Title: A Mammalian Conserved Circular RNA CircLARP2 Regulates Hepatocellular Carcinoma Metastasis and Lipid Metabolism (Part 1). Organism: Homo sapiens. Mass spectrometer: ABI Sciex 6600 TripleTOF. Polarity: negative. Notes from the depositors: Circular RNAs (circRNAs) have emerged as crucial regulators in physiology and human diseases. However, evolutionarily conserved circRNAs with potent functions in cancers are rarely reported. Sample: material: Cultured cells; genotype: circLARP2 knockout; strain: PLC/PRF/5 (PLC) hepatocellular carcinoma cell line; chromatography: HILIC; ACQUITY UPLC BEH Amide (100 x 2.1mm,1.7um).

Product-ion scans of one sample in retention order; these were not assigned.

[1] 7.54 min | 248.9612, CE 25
masses = { 112.9849, 180.9120, 180.9727, 180.9235, 154.9728 };
heights = { 100, 8, 4, 4, 1 };

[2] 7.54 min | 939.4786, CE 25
masses = { 881.5177, 112.9845, 892.6262, 287.6951, 274.9568 };
heights = { 100, 34, 30, 29, 26 };

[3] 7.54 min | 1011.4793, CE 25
masses = { 417.0151, 301.9470, 637.6628, 254.9609 };
heights = { 100, 47, 42, 35 };

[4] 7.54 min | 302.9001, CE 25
masses = { 166.9240, 174.9554, 202.2260, 241.2946, 223.1372 };
heights = { 100, 18, 12, 11, 11 };

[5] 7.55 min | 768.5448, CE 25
masses = { 255.2342, 708.5185, 241.2189, 606.2294, 92.1040, 630.7657, 398.9140 };
heights = { 100, 47, 29, 24, 19, 19, 17 };

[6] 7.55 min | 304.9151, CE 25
masses = { 174.9559, 146.9608, 304.9155, 215.2280 };
heights = { 100, 18, 4, 1 };

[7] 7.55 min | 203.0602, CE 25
masses = { 161.0129, 203.0602, 118.9659, 114.9382, 156.9991, 201.0452, 156.9552, 158.9975, 158.8936, 175.0649, 146.9468, 146.9614, 102.1387 };
heights = { 100, 24, 9, 7, 5, 3, 2, 2, 2, 2, 2, 2, 1 };

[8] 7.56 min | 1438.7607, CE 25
masses = { 213.7873, 213.8121, 1227.4641, 1303.1046, 87.0082, 752.9209 };
heights = { 100, 76, 42, 41, 38, 36 };

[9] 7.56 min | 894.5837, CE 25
masses = { 848.5748, 466.1122, 727.8218, 112.9849, 101.0234, 195.1691, 275.1916 };
heights = { 100, 66, 54, 54, 51, 50, 43 };

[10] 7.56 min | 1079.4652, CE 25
masses = { 250.7291, 217.9393, 141.9875, 417.0126, 290.7745 };
heights = { 100, 83, 69, 68, 64 };

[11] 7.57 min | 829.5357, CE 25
masses = { 112.9849, 701.5329, 534.4136, 280.7484 };
heights = { 100, 11, 5, 5 };

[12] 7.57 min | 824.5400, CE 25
masses = { 255.2339, 171.1028, 302.2209, 301.2193, 112.9857, 375.0966, 125.0973, 796.6012 };
heights = { 100, 95, 77, 71, 63, 62, 60, 57 };
